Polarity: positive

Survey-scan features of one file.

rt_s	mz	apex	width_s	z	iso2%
189	419.189	3.5e3	2	-	-
190	600.002	5.1e3	2	3	-
190	257.979	4.5e3	1	-	-
190	173.080	4.5e3	3	-	-
190	147.035	4.5e3	28	-	-
190	383.168	7.5e3	2	-	-
190	460.255	6.8e3	2	-	-
190	394.197	4.1e3	2	-	-
190	204.104	6.2e3	2	-	-
190	610.520	3.6e3	2	-	-
191	241.105	4.8e3	3	-	-
191	505.296	8.3e3	2	3	-
191	279.092	7.7e3	9	-	-
191	477.307	4.7e3	2	2	-
191	176.554	4.2e3	38	-	-
191	740.459	7.0e3	2	1	-
191	370.738	3.8e3	2	-	-
191	745.413	3.6e3	2	-	-
192	608.625	3.9e3	2	3	-
192	912.923	3.6e3	2	-	-
192	626.862	1.2e4	2	2	-
192	272.933	8.6e3	5	-	-
192	671.039	4.9e3	3	3	-
192	188.070	4.3e3	3	-	-
193	503.788	1.3e4	2	-	-
193	503.533	1.1e4	2	2	-
193	271.114	5.3e3	2	-	-
193	507.290	4.0e3	2	-	-
193	671.054	3.5e3	2	-	-
194	576.322	9.0e3	2	-	-
194	431.710	8.8e3	2	-	-
194	576.074	5.9e3	2	-	-
194	791.417	5.0e3	2	2	-
194	633.541	4.6e3	2	-	-
194	257.979	4.3e3	3	-	-
194	784.486	4.1e3	3	-	-
194	633.738	3.8e3	2	-	-
194	791.171	3.6e3	2	2	-
195	645.600	4.3e3	2	-	-
195	645.845	3.9e3	2	-	-
195	232.169	3.9e3	2	-	-
196	427.885	1.6e4	2	3	-
196	633.335	1.3e4	2	2	-
196	641.322	1.2e4	2	2	-
196	563.808	4.4e3	2	-	-
196	652.312	3.6e3	2	2	-
196	259.203	2.2e4	2	-	-
196	203.063	1.1e4	4	1	-
196	730.674	4.7e3	2	3	-
196	718.033	1.7e4	2	3	-
196	548.512	6.0e3	2	-	-
196	548.762	4.0e3	3	-	-
196	725.681	3.6e3	3	-	-
196	718.692	1.2e4	2	-	-
196	567.294	3.8e3	2	2	-
197	149.043	3.5e3	3	-	-
197	255.945	1.3e4	11	-	-
197	257.975	4.7e3	14	-	-
197	256.171	4.2e3	2	-	-
198	299.110	1.9e4	2	-	-
198	566.268	5.9e3	2	2	-
198	218.974	4.4e3	1	-	-
198	315.076	4.2e3	2	-	-
198	741.706	1.5e4	2	3	-
198	557.306	5.5e3	2	3	-
198	566.020	5.0e3	1	2	-
198	754.691	4.5e3	2	-	-
199	743.391	7.8e3	3	3	-
199	218.151	5.7e3	8	-	-
199	906.102	3.5e3	4	-	-
199	952.632	4.4e3	4	-	-
199	285.131	3.7e3	2	-	-
200	705.227	2.5e4	4	-	-
200	185.114	1.9e4	3	-	-
200	705.394	1.4e4	4	-	-
200	846.271	1.4e4	4	-	-
200	939.959	1.1e4	5	-	-
200	743.399	1.1e4	2	3	-
200	651.060	1.1e4	3	-	-
200	939.847	1.0e4	4	-	-
200	272.933	8.7e3	5	-	-
200	939.742	8.3e3	5	3	-
200	651.208	6.9e3	3	-	-
200	705.565	6.8e3	3	-	-
200	591.644	5.9e3	2	3	-
200	857.577	5.9e3	4	-	-
200	846.468	5.5e3	3	-	-
200	952.527	4.0e3	5	-	-
200	952.743	3.8e3	4	-	-
200	846.570	3.7e3	2	-	-
200	712.226	3.7e3	3	-	-
200	361.141	3.5e3	2	-	-
200	846.069	1.8e4	3	-	-
200	846.172	1.7e4	4	-	-
200	846.372	8.7e3	3	-	-
200	830.680	5.7e3	3	-	-
200	766.705	5.3e3	4	-	-
200	689.020	3.6e3	3	3	-
200	711.943	3.8e3	3	-	-
201	278.119	7.5e3	3	-	-
